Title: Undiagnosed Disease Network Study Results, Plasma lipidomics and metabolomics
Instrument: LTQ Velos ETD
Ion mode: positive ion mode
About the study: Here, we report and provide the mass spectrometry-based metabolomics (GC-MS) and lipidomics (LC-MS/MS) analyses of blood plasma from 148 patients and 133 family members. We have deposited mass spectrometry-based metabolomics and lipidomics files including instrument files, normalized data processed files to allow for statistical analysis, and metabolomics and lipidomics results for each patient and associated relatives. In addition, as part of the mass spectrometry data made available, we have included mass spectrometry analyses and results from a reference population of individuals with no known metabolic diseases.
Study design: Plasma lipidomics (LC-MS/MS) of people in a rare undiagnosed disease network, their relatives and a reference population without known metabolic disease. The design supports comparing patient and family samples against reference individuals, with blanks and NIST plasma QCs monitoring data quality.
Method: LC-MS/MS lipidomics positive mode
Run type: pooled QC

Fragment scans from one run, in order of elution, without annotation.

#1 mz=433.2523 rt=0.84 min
415.170/100,
416.211/69,
373.029/28,
320.998/22,
398.238/20,
345.096/16,
322.986/15,
127.100/14,
397.252/14,
289.242/14,
359.247/13,
275.143/13,
375.188/13,
389.161/12,
313.262/11,
141.125/10,
387.308/9,
307.042/8,
369.801/8,
211.119/7,
149.097/7,
329.251/7,
153.119/7,
151.032/7,
318.972/6,
351.882/6,
349.193/6,
371.300/6,
169.090/6,
303.014/5,
391.183/5,
99.053/5,
270.968/5,
163.171/5,
401.311/5,
100.910/4

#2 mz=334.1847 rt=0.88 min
317.190/100,
171.071/57,
169.052/50,
101.003/45,
97.069/38,
167.070/37,
299.211/35,
149.098/33,
115.100/32,
109.114/30,
316.238/30,
113.020/28,
155.133/23,
131.068/22,
123.164/22,
157.033/19,
98.992/18,
111.041/15,
257.116/14,
204.261/13,
274.306/12,
271.229/11,
141.082/9,
267.200/8,
139.109/8,
125.065/8,
127.055/8,
93.098/7,
241.124/7,
289.291/7,
298.170/7,
225.105/7,
164.131/6,
163.042/6,
187.015/6,
260.271/5

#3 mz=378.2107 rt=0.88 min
99.043/100,
97.064/78,
123.080/65,
115.075/58,
141.091/56,
101.059/53,
113.059/42,
360.185/42,
109.064/40,
165.031/30,
91.865/28,
297.136/28,
241.892/27,
310.123/26,
185.240/25

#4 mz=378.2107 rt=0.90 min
360.210/100,
361.154/56,
99.027/34,
115.043/30,
97.067/27,
343.279/27,
123.071/26,
248.172/25,
315.114/24,
113.012/21,
111.106/19,
141.058/18,
101.102/17,
108.984/15,
293.117/14,
350.142/14,
142.003/14,
157.166/13,
320.250/12,
155.200/10,
325.075/10,
262.312/10,
121.085/10,
95.111/9,
231.058/9,
265.236/9,
159.109/9,
368.367/8,
126.923/8,
290.093/8,
336.128/7,
194.223/7,
85.055/7,
125.099/7,
181.138/6,
160.980/6

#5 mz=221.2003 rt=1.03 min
203.076/100,
175.149/46,
179.046/34,
161.076/18,
163.082/16,
193.233/11,
123.073/6,
133.075/6,
165.120/6,
149.171/5,
136.135/5,
177.133/5,
151.005/4,
204.003/4,
180.002/4,
111.115/4

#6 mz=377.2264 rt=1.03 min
123.080/100,
132.987/67,
359.254/56,
289.137/54,
191.108/47,
176.922/40,
338.122/35,
229.801/35

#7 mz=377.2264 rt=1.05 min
359.261/100,
360.229/28,
317.065/26,
319.295/16,
342.276/13,
123.127/11,
341.309/11,
331.192/10,
333.246/9,
289.250/9,
313.337/7,
137.084/6,
279.211/6,
209.111/5,
216.257/5,
315.287/5,
251.249/5,
113.073/5,
99.069/4,
335.306/4,
173.195/4,
292.076/4,
256.228/4,
343.177/4,
110.986/4,
323.335/4,
237.166/3,
245.193/3,
137.956/3,
345.329/3,
171.221/3,
314.225/3,
228.192/3,
281.339/3

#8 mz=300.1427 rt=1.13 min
283.231/100,
282.114/41,
255.160/18,
254.305/14,
258.095/9,
212.255/9,
241.019/7,
236.971/6,
240.184/6,
225.051/6,
194.237/5,
272.265/5,
265.148/5,
234.123/4,
140.029/4,
239.064/4,
200.112/4,
256.026/3,
223.111/3,
207.104/3,
242.200/3

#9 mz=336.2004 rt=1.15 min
318.327/100,
319.239/84,
301.145/41,
114.989/22,
123.026/20,
101.070/14,
261.128/12,
99.110/11,
169.183/11,
243.224/11,
284.695/10,
291.222/9,
110.992/9,
131.016/8,
179.109/7,
273.233/7,
164.067/7,
276.263/6,
227.058/6,
251.199/6,
293.232/6,
278.287/5,
108.977/5,
137.117/5,
125.052/5,
209.257/5,
157.136/5,
181.107/5,
171.024/4,
100.112/4,
139.029/4,
272.343/4,
327.679/4,
165.123/4,
237.153/4,
245.078/3

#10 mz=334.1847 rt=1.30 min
317.109/100,
170.943/42,
97.019/41,
112.976/37,
101.002/36,
169.057/31,
114.964/30,
148.967/27,
167.035/25,
108.972/24,
111.078/23,
316.230/23,
299.162/22,
98.970/20,
123.020/20,
130.918/17,
157.042/15,
141.086/14,
257.213/13,
155.016/12,
271.264/9,
125.032/9,
204.172/8,
85.055/8,
95.106/8,
173.041/8,
139.063/7,
121.072/7,
127.064/7,
183.044/6,
241.069/6,
211.235/6,
267.223/6,
181.143/5,
275.043/5,
289.210/5

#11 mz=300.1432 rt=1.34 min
283.141/100,
282.092/48,
265.326/14,
255.270/10,
223.214/7,
240.218/6,
241.031/5,
247.188/4,
237.140/4,
238.238/3,
215.147/3,
221.998/3

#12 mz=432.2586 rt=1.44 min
415.238/100,
416.316/65,
373.166/41,
321.110/19,
387.308/17,
323.143/13,
397.460/12,
375.248/12,
275.251/12,
345.204/12,
127.065/12,
398.383/11,
303.231/10,
335.119/8,
307.304/7,
313.207/7,
374.055/7,
371.290/7,
391.356/7,
208.962/7,
327.322/7,
227.154/6,
211.077/6,
359.227/6,
289.191/6,
304.313/6,
99.070/6,
357.370/6,
351.349/5,
141.136/5,
158.149/5,
319.221/5,
329.197/5,
424.908/4,
245.215/4,
334.384/4

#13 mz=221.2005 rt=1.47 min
203.113/100,
163.104/38,
175.182/36,
179.211/21,
133.089/12,
193.165/12,
149.112/10,
111.134/8,
109.140/7,
145.096/7,
165.038/6,
139.031/6,
127.029/6,
159.097/4,
162.024/4,
135.164/3,
119.014/3

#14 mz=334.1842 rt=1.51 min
317.175/100,
171.009/42,
169.012/40,
97.075/37,
316.190/35,
113.090/34,
101.079/32,
299.162/25,
114.978/25,
99.037/22,
148.994/21,
109.072/20,
167.151/20,
157.051/20,
110.988/18,
267.160/17,
123.035/14,
274.168/13,
141.110/12,
257.232/12,
139.060/12,
131.050/12,
154.994/10,
204.184/10,
271.161/8,
153.020/8,
183.048/7,
187.145/6,
125.068/5,
127.057/5,
144.982/5,
229.211/5,
81.106/5,
137.064/5,
95.077/5,
259.086/4

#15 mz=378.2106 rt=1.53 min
360.306/100,
361.271/56,
141.180/33,
343.123/31,
98.966/30,
113.140/25,
248.174/25,
157.087/23,
123.025/23,
115.005/23,
96.915/22,
111.078/21,
342.095/17,
101.044/16,
125.006/15,
333.266/13,
318.268/13,
137.070/11,
109.019/11,
332.371/11,
167.219/10,
319.022/9,
85.071/8,
315.227/8,
293.016/8,
183.121/7,
320.153/7,
311.253/6,
130.930/6,
287.229/6,
337.236/6,
95.119/6,
142.053/6,
217.165/6,
255.237/5,
170.168/5

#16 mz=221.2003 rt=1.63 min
203.142/100,
175.145/23,
193.089/19,
163.127/16,
161.018/15,
179.051/12,
177.005/11,
151.057/11,
113.033/9,
204.226/9,
149.147/5,
147.086/5,
135.020/4,
109.120/4,
165.122/3,
111.031/3

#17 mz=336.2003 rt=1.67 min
319.219/100,
318.326/92,
301.300/46,
122.988/22,
101.121/15,
97.021/13,
111.108/13,
169.156/13,
276.056/11,
278.221/11,
113.112/10,
115.066/10,
206.100/9,
184.902/9,
273.239/8,
300.261/8,
157.073/8,
261.157/8,
182.139/7,
203.110/7,
173.148/7,
141.083/6,
274.155/6,
109.108/6,
99.122/6,
238.900/6,
164.048/6,
249.048/6,
121.052/6,
200.929/6,
155.050/6,
251.175/6,
306.284/5,
277.241/5,
95.011/5,
212.910/4

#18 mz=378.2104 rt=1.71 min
361.172/100,
360.321/85,
343.302/31,
99.018/24,
157.062/24,
248.155/23,
101.073/23,
112.992/23,
115.131/20,
123.047/17,
318.281/16,
97.068/15,
125.026/13,
111.025/13,
315.226/12,
337.206/12,
141.151/12,
155.047/12,
129.071/12,
342.340/11,
137.135/9,
95.014/9,
333.294/8,
171.144/8,
316.228/8,
320.243/8,
185.146/7,
158.979/7,
169.150/7,
290.262/7,
301.328/6,
234.204/6,
271.148/6,
165.061/5,
275.189/5,
109.031/5

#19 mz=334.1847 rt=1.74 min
317.122/100,
101.004/42,
171.035/42,
169.066/39,
97.041/39,
112.977/37,
114.991/37,
148.965/37,
299.206/30,
316.210/25,
98.974/24,
109.091/23,
111.018/22,
157.049/20,
155.035/18,
257.080/18,
123.057/17,
166.984/16,
204.192/15,
127.019/14,
271.141/13,
95.034/11,
130.966/11,
273.949/10,
141.010/10,
267.141/10,
187.090/9,
153.023/7,
139.105/7,
137.098/5,
288.090/5,
289.079/5,
241.145/5,
275.066/5,
290.259/5,
270.329/5

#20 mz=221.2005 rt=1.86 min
203.091/100,
175.197/36,
193.168/23,
165.058/11,
161.010/8,
180.018/6,
146.923/6,
149.112/5,
133.104/5,
163.010/5,
113.025/5,
125.027/5,
159.190/4,
111.034/4,
151.022/4

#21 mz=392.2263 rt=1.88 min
374.186/100,
375.222/84,
357.253/29,
113.135/28,
157.078/25,
149.019/23,
280.185/23,
329.217/22,
351.084/18,
356.380/17,
99.080/16,
150.042/16,
350.349/15,
279.145/15,
261.157/15,
334.172/14,
97.066/12,
101.065/12,
347.154/11,
173.126/9,
369.190/9,
122.959/9,
330.995/8,
231.096/7,
262.041/7,
294.088/7,
348.157/7,
109.122/7,
114.050/7,
167.031/6,
141.067/6,
221.233/6,
366.007/5,
304.153/5,
362.143/5,
115.048/5

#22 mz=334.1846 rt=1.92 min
317.120/100,
100.977/46,
112.967/46,
316.066/45,
169.022/41,
171.049/38,
96.992/38,
148.947/34,
114.997/29,
298.927/29,
99.076/27,
166.972/27,
108.974/26,
122.972/24,
157.006/22,
111.033/19,
271.000/14,
256.954/12,
141.057/12,
274.149/11,
155.079/10,
204.079/10,
187.061/10,
183.029/10,
165.072/10,
131.017/8,
289.236/8,
248.951/7,
125.060/6,
153.002/6,
127.005/6,
306.202/5,
139.114/5,
159.020/5,
143.094/5,
197.155/5

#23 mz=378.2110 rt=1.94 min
360.232/100,
361.171/51,
123.106/26,
113.007/24,
315.167/24,
99.019/23,
248.237/21,
318.020/21,
343.242/19,
101.073/18,
115.094/17,
141.052/17,
320.057/17,
336.128/16,
157.003/13,
97.027/13,
111.046/12,
181.165/10,
342.371/10,
363.275/10,
155.123/9,
334.147/9,
95.058/9,
257.194/8,
151.111/8,
280.101/8,
296.016/7,
297.155/7,
210.993/7,
337.161/7,
142.122/7,
209.977/6,
139.079/6,
290.214/6,
300.275/6,
333.154/6

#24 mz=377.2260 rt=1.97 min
123.080/100,
99.044/56,
309.354/49,
319.186/46,
219.021/45,
123.116/44,
359.268/42,
139.109/40,
163.985/39,
126.935/38,
107.020/37,
223.917/36

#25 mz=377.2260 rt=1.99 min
359.171/100,
317.082/42,
360.154/26,
341.227/15,
342.163/11,
331.275/10,
333.279/9,
319.247/8,
278.808/8,
289.100/8,
195.038/7,
349.131/6,
335.305/6,
125.089/6,
303.198/5,
154.986/5,
265.249/5,
305.145/5,
151.059/4,
293.109/4,
247.197/4,
263.096/4,
177.215/4,
233.160/4,
253.299/4,
189.224/4,
109.091/4,
169.097/4,
219.185/4,
261.249/3,
157.069/3,
137.046/3,
300.367/3,
217.162/3,
231.130/3,
301.069/3

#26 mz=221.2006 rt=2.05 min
203.159/100,
175.190/33,
163.126/23,
193.057/15,
179.061/14,
161.182/10,
177.133/8,
165.175/8,
111.086/7,
113.116/6,
189.124/5,
204.114/5,
123.110/5,
137.113/4,
162.069/4,
146.930/4,
109.107/3,
119.108/3,
155.026/3

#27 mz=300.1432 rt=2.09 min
283.146/100,
282.123/45,
265.142/14,
255.143/9,
237.209/7,
169.082/5,
240.205/5,
263.985/4,
241.007/4,
212.082/4,
223.132/3

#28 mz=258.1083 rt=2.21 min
104.107/100,
184.073/10,
125.000/5

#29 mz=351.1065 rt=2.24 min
171.120/100,
210.128/97,
192.095/87,
193.101/49,
163.116/47,
211.134/46,
191.089/40,
164.123/35,
304.314/32,
303.309/22,
172.123/13,
218.157/12,
123.080/11,
143.088/9,
162.111/8,
115.094/7,
194.108/7,
165.127/6,
133.083/6,
134.090/6,
333.246/6,
305.320/6,
174.052/6,
307.022/5,
291.158/4,
231.125/4,
107.086/4,
305.173/4,
137.096/4,
333.205/4,
181.085/4

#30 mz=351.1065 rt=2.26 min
210.101/100,
333.234/88,
211.080/69,
332.312/67,
331.358/28,
304.300/24,
305.293/16,
303.341/14,
171.136/14,
293.186/12,
192.060/12,
163.058/12,
218.207/10,
315.144/8,
164.128/8,
122.994/7,
319.189/7,
209.238/6,
277.267/6,
193.110/6,
219.136/5,
291.208/5,
292.319/5,
191.142/5,
231.230/5,
334.252/4,
239.155/4,
287.318/4,
307.176/4,
212.101/4,
237.078/3,
316.171/3,
309.256/3,
207.009/3,
289.268/3,
323.285/3

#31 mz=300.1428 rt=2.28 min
283.186/100,
282.206/31,
300.144/14,
272.255/8,
254.252/6,
268.170/6,
237.116/5,
255.180/4,
168.145/4,
265.213/4,
225.109/3

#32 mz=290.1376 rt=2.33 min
168.031/100,
273.095/61,
227.002/15,
272.157/10,
168.966/9,
185.019/5,
244.077/3,
271.267/3

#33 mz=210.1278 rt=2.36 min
192.095/100,
193.102/47,
191.089/30,
150.085/15,
159.106/8,
151.091/8,
146.111/6,
160.110/6,
147.115/5,
149.079/5,
164.107/4,
178.121/4,
163.117/4,
177.117/4,
164.123/3

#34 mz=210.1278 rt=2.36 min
192.014/100,
193.041/49,
191.035/31

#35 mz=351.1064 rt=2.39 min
192.095/100,
210.128/58,
163.116/42,
193.101/41,
191.089/33,
164.123/31,
171.120/25,
304.314/23,
211.133/19,
303.308/11,
305.318/6,
162.110/6,
194.106/6,
115.093/5,
133.084/5,
134.090/4,
143.089/4,
123.080/3,
165.128/3

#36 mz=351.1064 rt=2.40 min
210.073/100,
211.117/49,
332.325/47,
333.265/43,
331.331/24,
304.335/22,
303.329/14,
163.068/14,
192.079/11,
171.116/9,
305.341/7,
293.136/7,
318.327/6,
218.129/6,
164.104/4,
319.234/4,
315.254/4,
193.092/4,
291.186/3,
219.221/3

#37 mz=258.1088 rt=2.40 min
104.107/100,
258.112/59,
117.077/10,
184.073/9,
124.999/5

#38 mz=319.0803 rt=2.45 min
301.283/100,
302.214/67,
300.238/24,
157.078/17,
273.256/12,
99.049/12,
283.172/12,
287.209/10,
259.259/9,
177.197/8,
109.079/7,
299.330/7,
191.175/7,
277.308/6,
132.993/6,
261.222/6,
271.287/6,
291.316/6,
122.971/5,
163.119/5,
203.199/5,
115.056/5,
151.077/5,
255.169/5,
164.173/5,
201.152/5,
169.092/5,
97.040/5,
159.001/4,
179.213/4,
158.165/4,
275.228/4,
189.191/4,
147.034/4,
155.108/4,
125.104/3

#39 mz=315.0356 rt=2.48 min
282.999/100,
297.141/20,
187.081/9,
255.171/8,
287.130/8,
219.105/7

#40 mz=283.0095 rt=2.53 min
132.954/100,
177.016/91,
88.986/54,
265.187/34,
195.080/23,
239.034/22,
221.111/12,
209.059/9,
223.060/7,
237.156/4,
105.015/3
